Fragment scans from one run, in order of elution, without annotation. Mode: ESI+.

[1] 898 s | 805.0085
M/Z = 533.251 223.168 183.138 534.255 263.200 398.218 155.118 594.320 123.080 165.127 155.106 147.116 406.214 334.174
Relative = 999 858 450 379 207 202 198 193 168 163 162 153 141 118

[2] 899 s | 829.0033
M/Z = 807.008 807.510 808.012 808.513 717.453 805.988 223.169 798.013 773.485 806.499 798.999 658.160 183.137 213.959
Relative = 999 853 633 265 194 131 95 83 74 74 66 54 43 42

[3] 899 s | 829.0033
M/Z = 807.007 807.510 808.009 808.516 798.500 799.007 806.005 744.877 612.957 609.531 525.866 223.169 183.138 156.924
Relative = 999 858 761 278 151 118 86 86 80 72 68 66 60 53

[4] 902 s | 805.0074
M/Z = 533.253 334.175 398.218 155.117 223.169 183.138 534.256 210.112 352.185 370.223 594.313 123.080 509.373 212.139
Relative = 999 431 402 290 253 250 242 163 147 133 121 117 116 114

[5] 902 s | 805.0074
M/Z = 533.253 334.174 398.218 223.168 534.251 183.139 155.117 516.228 509.368 212.139 352.187 406.215 270.123 370.222
Relative = 999 435 419 382 340 331 221 184 167 158 154 152 95 87

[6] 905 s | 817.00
M/Z = 794.503 794.002 795.004 795.503 709.444 796.002 223.169 183.138 710.454 513.339 594.322 406.214 785.497 784.994
Relative = 999 866 608 278 144 100 80 77 74 67 66 65 52 51

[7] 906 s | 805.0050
M/Z = 223.169 594.320 533.253 183.138 406.214 646.385 534.253 450.205 263.200 123.080 155.106 382.142 595.324 550.293
Relative = 999 810 796 750 621 393 344 311 295 292 273 271 247 241

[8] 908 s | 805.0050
M/Z = 223.169 533.252 594.320 183.138 406.215 534.253 450.204 646.386 263.200 123.080 398.217 155.117 595.323 382.141
Relative = 999 989 824 697 652 491 316 307 303 295 288 285 263 252

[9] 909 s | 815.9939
M/Z = 794.503 795.003 794.001 795.503 796.006 223.169 710.453 709.451 183.139 406.216 785.497 786.003 796.511 594.320
Relative = 999 671 539 324 142 126 85 83 79 72 43 43 40 38

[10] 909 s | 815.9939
M/Z = 795.004 794.503 795.502 223.168 796.008 183.138 406.215 594.313 710.450 123.080 159.117 709.449 263.201 149.132
Relative = 999 821 593 271 194 143 137 65 64 63 53 47 45 44

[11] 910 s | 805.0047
M/Z = 533.253 398.218 534.256 155.117 223.169 183.138 516.225 270.123 594.316 406.214 212.139 127.123 370.222 263.200
Relative = 999 315 283 248 217 169 164 116 114 112 106 91 87 86

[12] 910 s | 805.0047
M/Z = 533.253 398.218 534.254 155.118 223.169 270.124 212.139 516.224 183.138 406.215 370.224 535.252 127.123 594.313
Relative = 999 381 332 290 195 147 138 136 128 128 118 115 112 105

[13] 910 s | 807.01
M/Z = 805.503 533.253 534.256 155.118 398.218 516.225 535.255 223.169 270.123 370.223 399.221 594.314 183.138 127.123
Relative = 999 552 246 182 172 84 83 80 77 72 71 67 65 63

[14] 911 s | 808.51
M/Z = 806.505 534.256 808.507 535.252 533.254 155.117 398.220 399.221 517.230 212.138 270.122 536.257 400.224 371.226
Relative = 999 436 320 228 211 175 125 107 98 69 65 45 38 36

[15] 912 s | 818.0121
M/Z = 223.169 183.138 594.321 406.214 263.200 646.388 123.080 155.106 135.116 149.132 121.101 147.117 450.206 382.142
Relative = 999 619 596 453 417 336 294 249 225 224 216 215 207 202

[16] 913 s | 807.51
M/Z = 805.502 807.507 533.252 534.256 398.216 155.117 535.254 399.222 212.139 223.169 517.231 516.231 370.223 127.123
Relative = 999 921 770 485 349 243 189 160 147 138 73 68 60 57

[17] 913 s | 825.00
M/Z = 183.137 223.167 121.101 778.627 135.117 123.080 145.101 810.841 260.747 177.127 191.144 165.127 119.085 125.096
Relative = 999 418 294 282 240 232 230 209 188 184 180 178 141 138

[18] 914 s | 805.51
M/Z = 805.504 533.254 223.169 534.257 398.218 183.137 155.117 594.320 322.122 155.106 370.223 161.133 147.116 191.143
Relative = 999 538 147 136 113 95 94 89 38 37 36 35 33 31

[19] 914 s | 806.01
M/Z = 533.252 534.257 223.169 155.118 183.138 398.218 212.138 270.125 161.131 535.259 147.116 123.080 130.065 149.132
Relative = 999 435 318 268 258 226 88 88 84 84 83 71 66 66

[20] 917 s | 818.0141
M/Z = 223.169 183.138 594.321 263.200 406.214 123.080 595.322 147.116 149.132 550.294 121.101 646.383 191.142 161.132
Relative = 999 807 630 387 324 303 300 278 258 232 228 227 224 216

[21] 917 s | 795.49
M/Z = 795.484 409.172 513.341 514.343 321.987
Relative = 999 109 104 31 22

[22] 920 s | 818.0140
M/Z = 547.269 223.169 183.138 594.319 406.214 398.218 123.080 263.200 155.106 550.293 121.101 646.385 149.132 147.117
Relative = 999 918 733 565 466 392 348 284 252 245 225 218 217 215

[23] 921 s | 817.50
M/Z = 547.268 223.169 183.138 594.319 406.214 123.080 398.218 263.200 121.101 550.292 149.132 267.233 135.116 382.142
Relative = 999 984 803 669 481 433 371 348 292 289 288 270 269 261

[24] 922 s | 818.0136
M/Z = 547.269 398.218 223.169 548.270 155.118 183.138 406.215 594.319 212.139 530.243 123.080 270.123 263.199 399.221
Relative = 999 437 363 356 254 244 215 188 165 158 140 125 117 109

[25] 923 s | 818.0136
M/Z = 547.269 398.218 548.273 155.117 223.169 530.242 399.221 370.223 183.138 270.123 549.271 127.123 406.215 212.139
Relative = 999 398 362 261 210 171 134 125 113 102 97 91 59 58

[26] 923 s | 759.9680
M/Z = 501.367 334.176 210.112 352.185 335.154 502.369 282.180 482.295 179.070 545.394 140.107 503.373 256.164 132.101
Relative = 999 894 553 549 369 331 308 171 134 123 108 101 62 62

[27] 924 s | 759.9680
M/Z = 501.368 334.175 210.112 352.186 335.161 502.370 282.181 545.393 179.070 482.295 353.188 140.107 256.164 223.169
Relative = 999 808 466 452 328 323 220 143 132 121 115 111 109 102

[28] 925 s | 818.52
M/Z = 547.269 398.218 223.169 548.268 183.138 155.118 370.224 530.242 406.213 594.323 123.080 212.139 263.199 270.124
Relative = 999 352 260 247 243 185 136 127 117 115 101 94 87 86

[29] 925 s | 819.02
M/Z = 547.269 398.218 223.169 548.270 155.117 183.138 594.319 530.243 212.139 370.224 270.123 406.214 123.080 802.494
Relative = 999 401 221 215 200 188 156 139 125 123 122 120 105 100

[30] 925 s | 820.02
M/Z = 547.269 398.218 548.271 155.117 223.169 183.138 270.122 549.268 530.243 370.222 127.123 406.216 399.221 212.139
Relative = 999 436 378 298 223 159 153 141 132 124 120 118 110 106

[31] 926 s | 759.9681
M/Z = 501.368 334.175 210.112 352.185 502.371 335.159 282.180 256.165 482.298 300.191 545.392 179.070 624.371 353.188
Relative = 999 929 545 482 443 294 263 198 195 113 108 105 91 90

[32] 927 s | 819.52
M/Z = 819.519 547.268 398.218 548.275 183.137 223.169 155.117 406.216 530.243 270.123 370.223 300.137 212.139 263.200
Relative = 999 532 206 145 110 110 108 77 72 70 66 64 61 59

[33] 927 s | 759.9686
M/Z = 501.368 334.175 210.112 352.186 282.180 502.371 335.160 482.297 256.166 335.182 353.188 179.070 545.393 300.192
Relative = 999 746 640 390 331 324 232 189 142 133 112 108 93 88

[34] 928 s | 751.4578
M/Z = 751.458 605.401 606.404 334.177 607.407 501.366 379.208 321.165 282.182 210.112 123.080 352.184 495.326 223.168
Relative = 999 957 482 168 134 131 114 52 52 50 48 44 43 34

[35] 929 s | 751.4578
M/Z = 605.401 751.458 606.404 334.174 379.209 495.328 607.412 501.368 183.137 282.180 335.182 223.168 210.112
Relative = 999 958 408 127 118 96 84 49 43 39 38 36 33

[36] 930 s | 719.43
M/Z = 719.432 605.401 606.403 495.327 223.169 263.201 123.080 183.138 155.106 147.117 607.405 549.484 272.139 125.096
Relative = 999 437 217 85 80 35 30 27 27 25 25 22 21 21

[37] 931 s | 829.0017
M/Z = 807.511 807.009 808.012 808.512 735.463 809.017 798.507 798.004 799.008 736.469 513.339 406.216
Relative = 999 817 589 256 147 106 93 85 69 58 56 30

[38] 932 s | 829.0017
M/Z = 807.510 807.009 808.011 808.511 735.462 809.015 798.008 798.507 736.466 513.336 799.002 799.511 809.521 789.502
Relative = 999 757 613 328 120 119 84 84 71 67 63 51 40 37

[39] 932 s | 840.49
M/Z = 796.964 796.459 797.464 788.964 788.463 789.466 840.498 797.961 789.962 735.467 790.468 810.465 183.138 332.330
Relative = 999 876 794 584 504 336 239 206 140 128 61 58 53 51

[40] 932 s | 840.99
M/Z = 796.962 796.461 797.465 788.966 788.460 789.465 797.960 332.330 789.969 735.463 841.001 333.333 533.384 513.331
Relative = 999 751 488 470 365 330 329 195 175 65 61 46 44 41

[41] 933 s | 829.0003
M/Z = 807.510 807.009 808.011 808.513 735.463 809.015 798.504 798.007 799.005 736.471 799.512 513.340 809.523 332.330
Relative = 999 950 715 357 135 103 100 98 74 69 64 43 41 39

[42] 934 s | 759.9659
M/Z = 483.358 334.175 352.186 210.112 335.155 484.361 282.181 527.381 482.296 370.272 353.187 256.165 342.277 336.160
Relative = 999 829 489 399 374 343 280 170 153 147 126 110 101 76

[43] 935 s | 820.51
M/Z = 223.169 183.138 406.214 123.080 155.106 594.316 407.220 263.200 147.116 135.117 267.231 332.332 149.132 121.101
Relative = 999 867 567 504 414 406 348 323 323 318 193 183 181 180

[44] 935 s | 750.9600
M/Z = 483.357 334.175 210.112 352.185 484.360 282.181 370.272 335.160 482.298 256.165 527.383 179.070 257.189 353.188
Relative = 999 886 555 472 303 261 228 196 191 159 144 123 114 68

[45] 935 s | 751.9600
M/Z = 334.176 483.358 210.112 352.187 335.153 484.364 282.181 370.273 482.296 179.070 483.295 464.282 595.381 211.115
Relative = 999 958 480 383 329 310 207 171 170 88 86 68 61 59

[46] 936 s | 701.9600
M/Z = 501.368 306.180 332.330 324.191 307.161 282.180 502.371 333.333 482.296 98.060 256.165 182.117 325.193 121.065
Relative = 999 949 714 534 475 395 357 349 278 184 144 135 127 118

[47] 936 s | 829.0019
M/Z = 807.009 807.508 808.012 808.516 798.505 735.461 809.012 798.005 332.329 799.005 799.509 717.457 777.976 513.337
Relative = 999 913 862 411 150 141 136 68 65 59 58 55 50 47

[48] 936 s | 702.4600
M/Z = 306.180 501.368 324.191 307.160 282.180 502.371 332.330 482.297 98.060 333.334 182.118 256.164 300.191 456.282
Relative = 999 963 482 427 405 371 306 244 195 170 146 145 115 113

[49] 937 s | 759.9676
M/Z = 483.357 334.175 210.112 352.186 484.360 335.154 282.180 482.296 370.273 527.384 256.165 179.070 300.191 624.370
Relative = 999 849 474 470 363 307 244 187 142 133 115 110 100 81

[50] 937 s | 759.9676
M/Z = 483.357 334.175 352.186 210.112 484.361 335.161 282.181 482.296 370.273 256.165 527.383 179.070 353.189 300.191
Relative = 999 827 451 435 338 309 228 194 142 127 112 89 79 78

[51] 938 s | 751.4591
M/Z = 483.358 334.175 210.112 352.185 484.362 335.153 282.181 482.296 370.272 179.070 256.165 624.370 527.380 300.190
Relative = 999 849 549 460 357 292 263 189 178 120 120 99 96 87

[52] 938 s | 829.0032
M/Z = 807.008 807.513 808.009 808.507 806.000 798.500 806.503 735.464 798.000 332.332 223.169 183.138 782.999 614.647
Relative = 999 989 557 357 204 185 156 146 91 85 79 56 51 51

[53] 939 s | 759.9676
M/Z = 483.357 334.175 352.185 210.112 484.360 335.161 282.180 482.297 370.273 527.384 179.070 353.188 256.165 336.161
Relative = 999 864 482 478 385 334 249 188 147 134 125 103 102 84

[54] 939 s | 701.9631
M/Z = 501.368 306.180 324.191 307.160 282.181 502.371 482.296 98.060 256.165 300.191 325.195 121.065 545.393 182.117
Relative = 999 911 554 444 385 328 311 191 174 140 130 122 114 114

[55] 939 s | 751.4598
M/Z = 483.358 334.175 210.112 352.185 484.361 335.154 282.180 370.273 482.298 179.070 527.384 256.164 353.190 211.116
Relative = 999 888 549 368 361 356 265 217 187 131 126 117 107 95

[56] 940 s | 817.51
M/Z = 223.169 183.137 147.116 123.080 149.132 263.200 121.101 452.218 135.117 155.106 191.143 267.231 139.111 159.117
Relative = 999 896 396 378 340 316 287 271 263 246 244 240 216 216

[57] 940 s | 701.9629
M/Z = 306.180 501.368 307.160 324.191 282.181 502.372 482.296 256.165 98.060 121.065 182.117 300.191 545.394 456.281
Relative = 999 949 542 512 359 320 313 158 157 136 119 108 108 106

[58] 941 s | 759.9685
M/Z = 483.357 334.175 352.185 210.112 484.360 335.155 282.180 482.296 370.274 256.165 300.191 179.070 595.379 527.384
Relative = 999 823 486 424 338 330 264 157 150 119 113 108 98 94

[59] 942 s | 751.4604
M/Z = 483.357 334.175 210.112 352.186 484.360 749.472 335.154 282.180 482.299 223.168 370.273 256.165 179.069 527.384
Relative = 999 876 522 467 381 342 258 245 203 193 166 143 129 118

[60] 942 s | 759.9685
M/Z = 483.358 334.175 352.185 210.112 484.361 282.180 335.161 482.297 370.273 256.166 527.383 719.552 179.070 624.367
Relative = 999 906 524 459 410 271 256 204 186 142 139 139 136 114

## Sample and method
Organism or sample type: Theonella swinhoei
Acquired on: Q Exactive
Preparation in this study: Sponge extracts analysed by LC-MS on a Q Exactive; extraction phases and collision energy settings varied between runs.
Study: Theonella swinhoei (white chemotype)
